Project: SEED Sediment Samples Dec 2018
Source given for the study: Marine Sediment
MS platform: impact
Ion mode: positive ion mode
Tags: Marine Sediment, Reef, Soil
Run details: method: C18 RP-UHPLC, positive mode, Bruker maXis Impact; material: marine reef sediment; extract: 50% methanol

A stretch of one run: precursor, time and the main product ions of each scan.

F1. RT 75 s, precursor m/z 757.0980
strong (>30%): 644.0099
medium (5-30%): 136.0727 645.0171
weak (<5%): 140.0683 646.0119

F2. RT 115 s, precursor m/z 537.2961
strong (>30%): 311.1258 329.1388
medium (5-30%): 249.1579 265.1186 283.1314 301.1417 312.1318 330.1419 491.2895
weak (<5%): 492.2885

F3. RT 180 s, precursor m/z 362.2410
strong (>30%): 362.2419
medium (5-30%): 361.1816
weak (<5%): 362.1932

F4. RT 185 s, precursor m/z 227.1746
strong (>30%): 100.9910 145.0158 161.0638 163.0266 189.0418 205.0898 207.0536
medium (5-30%): 104.0303 117.0389 118.9991 126.0424 139.0508 143.0052 146.0198 148.0552 161.0149 181.0370 183.0765 225.0630
weak (<5%): 116.9869 135.0485 152.0592 164.0322 187.0295

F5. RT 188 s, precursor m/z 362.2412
strong (>30%): 362.2411

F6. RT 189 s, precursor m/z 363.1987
strong (>30%): 363.1982
medium (5-30%): 362.2410

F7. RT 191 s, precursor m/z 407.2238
strong (>30%): 405.2091 407.2235

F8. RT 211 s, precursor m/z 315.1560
strong (>30%): 145.0163 161.0633 163.0274 189.0422 207.0517 233.0697 251.0798 277.0947 293.1403 315.1542
medium (5-30%): 89.0584 100.9909 117.0363 139.0509 146.0198 152.0525 160.0562 174.0714 181.0366 183.0762 196.0834 205.0899 218.0980 225.0631 227.1042 234.0717 240.1120 249.1157 259.0837 271.1305 278.0980 294.1443 303.1132
weak (<5%): 115.0036 137.0137 262.1239

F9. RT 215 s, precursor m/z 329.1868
strong (>30%): 89.0589 133.0849 177.1114
medium (5-30%): 73.0267 87.0440 90.0621 134.0877 144.0732 173.0759
weak (<5%): 122.0583 131.0700 191.0752 221.1359 261.1311 287.1434

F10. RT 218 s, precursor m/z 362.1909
strong (>30%): 362.1904
medium (5-30%): 89.0578 177.1113 233.0678 359.6840 360.1837
weak (<5%): 133.0868 144.0799 145.0205 161.0638 174.0710 196.0827 215.0603 221.1382 234.0754 251.0760 277.0954 278.0976 287.1471 303.1397 304.1111 322.1253 331.1727 337.1737 337.6680 349.1787 359.1792 360.6874

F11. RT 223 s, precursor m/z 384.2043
strong (>30%): 384.2033
medium (5-30%): 89.0589 133.0844 381.6973
weak (<5%): 87.0450 131.0708 144.0763 161.0631 163.0289 174.0715 177.1108 183.0767 189.0437 196.0855 207.0528 208.0584 218.0986 221.1375 233.0679 234.0700 240.1077 251.0803 262.1305 277.0944 278.1007 303.1449 321.1218 359.1846 359.6847 381.1906 382.1969

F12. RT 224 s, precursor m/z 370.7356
strong (>30%): 89.0593 133.0852
medium (5-30%): 73.0301 87.0416 144.0752 177.1111 199.0927

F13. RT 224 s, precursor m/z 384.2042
strong (>30%): 384.2047
medium (5-30%): 89.0590 131.0696 133.0828 168.8601
weak (<5%): 177.1119 359.6852

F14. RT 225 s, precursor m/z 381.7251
strong (>30%): 89.0588 133.0856 233.0709 277.0987 278.1019

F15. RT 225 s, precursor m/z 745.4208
strong (>30%): 745.4202
weak (<5%): 129.0518

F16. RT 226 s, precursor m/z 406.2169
strong (>30%): 406.2162
medium (5-30%): 89.0590 133.0850 403.7102
weak (<5%): 134.0893 144.0770 145.0164 161.0636 174.0707 177.1110 183.0777 189.0432 196.0842 207.0555 218.0968 221.1390 233.0679 240.1093 251.0794 262.1231 277.0954 321.1219 322.1225 381.1959 381.6961 403.2086 404.2113 404.7111

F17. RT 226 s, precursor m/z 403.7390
strong (>30%): 89.0586 133.0849 177.1098 189.0418 233.0677 277.0966 381.1959
medium (5-30%): 90.0619 134.0904 144.0777 145.0165 161.0622 163.0286 196.0842 207.0525 218.0985 221.1370 240.1122 249.1147 251.0782 262.1222 284.1430 287.1449 321.1208 331.1768 359.1873 365.1469 381.6928 382.1969 391.1955

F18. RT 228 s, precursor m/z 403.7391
strong (>30%): 89.0588 133.0850 144.0742 233.0681

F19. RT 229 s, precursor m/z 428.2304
strong (>30%): 428.2296
medium (5-30%): 425.2214
weak (<5%): 89.0591 133.0851 144.0759 145.0149 166.0885 177.1113 189.0434 196.0831 207.0537 218.0977 233.0684 240.1110 251.0790 262.1238 277.0950 321.1203 403.2067 403.7130 425.7234 426.2235

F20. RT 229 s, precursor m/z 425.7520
strong (>30%): 89.0588 133.0848 177.1118 233.0694 277.0936
medium (5-30%): 144.0760 161.0635 163.0268 166.0896 174.0721 178.1149 183.0758 189.0430 196.0846 207.0555 218.0984 221.1359 240.1126 251.0797 262.1252 278.1042 284.1387 321.1223 331.1671 365.1504 403.2072 403.7113

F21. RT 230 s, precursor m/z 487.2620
strong (>30%): 487.2586
medium (5-30%): 89.0588 251.0778 265.0803 428.2318 484.2557 484.7730

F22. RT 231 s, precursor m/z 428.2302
strong (>30%): 428.2303
medium (5-30%): 425.2192 425.7237
weak (<5%): 82.9454 89.0588 133.0843 134.0888 144.0776 163.0293 174.0702 177.1108 178.1164 189.0405 196.0848 218.0990 233.0705 234.0692 240.1131 251.0783 259.0862 277.0959 284.1387 321.1224 391.1951 403.2079 403.7104 404.2081 426.2227

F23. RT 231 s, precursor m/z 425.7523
strong (>30%): 89.0584 133.0853 144.0738 177.1121 218.0998 365.1393

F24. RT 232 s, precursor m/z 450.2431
strong (>30%): 450.2430
medium (5-30%): 447.2339
weak (<5%): 89.0593 133.0839 144.0755 166.0893 177.1117 218.0970 233.0690 251.0802 277.0938 284.1367 321.1248 425.2226 447.7371 448.2377

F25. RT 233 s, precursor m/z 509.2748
strong (>30%): 509.2733
medium (5-30%): 450.2487 481.2661 506.2623 506.7650
weak (<5%): 393.2086

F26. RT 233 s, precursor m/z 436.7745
strong (>30%): 89.0589 133.0850 177.1116
medium (5-30%): 80.0539 102.0649 131.0683 134.0893 144.0764 221.1342 331.1774 375.2004 435.2261
weak (<5%): 87.0426 90.0628 117.0906 124.0799 155.0967 166.0839 178.1172 199.0908 305.1547

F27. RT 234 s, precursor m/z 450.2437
strong (>30%): 450.2430
medium (5-30%): 447.2324
weak (<5%): 89.0588 133.0854 166.0882 177.1116 189.0441 199.9589 218.0969 233.0682 251.0744 262.1267 277.0982 321.1199 435.2272 447.7350 448.2409

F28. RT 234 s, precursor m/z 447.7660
strong (>30%): 89.0588 133.0851 177.1120 425.7350

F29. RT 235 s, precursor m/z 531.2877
strong (>30%): 531.2865
medium (5-30%): 528.2808 528.7825
weak (<5%): 89.0589 133.0845 144.0769 177.1110 233.0720 251.0809 261.1313 305.1558 349.1837 387.2013 393.2122 394.2106 409.2176 437.2409 449.2305 450.2413 472.2597 481.2644 506.2636 506.7696 525.2857 529.1574 529.2798

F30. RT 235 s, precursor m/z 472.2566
strong (>30%): 472.2563
medium (5-30%): 469.2473
weak (<5%): 89.0590 133.0846 144.0757 177.1111 218.0976 221.1368 233.0722 240.1150 277.0954 447.2320 469.7487 470.2499
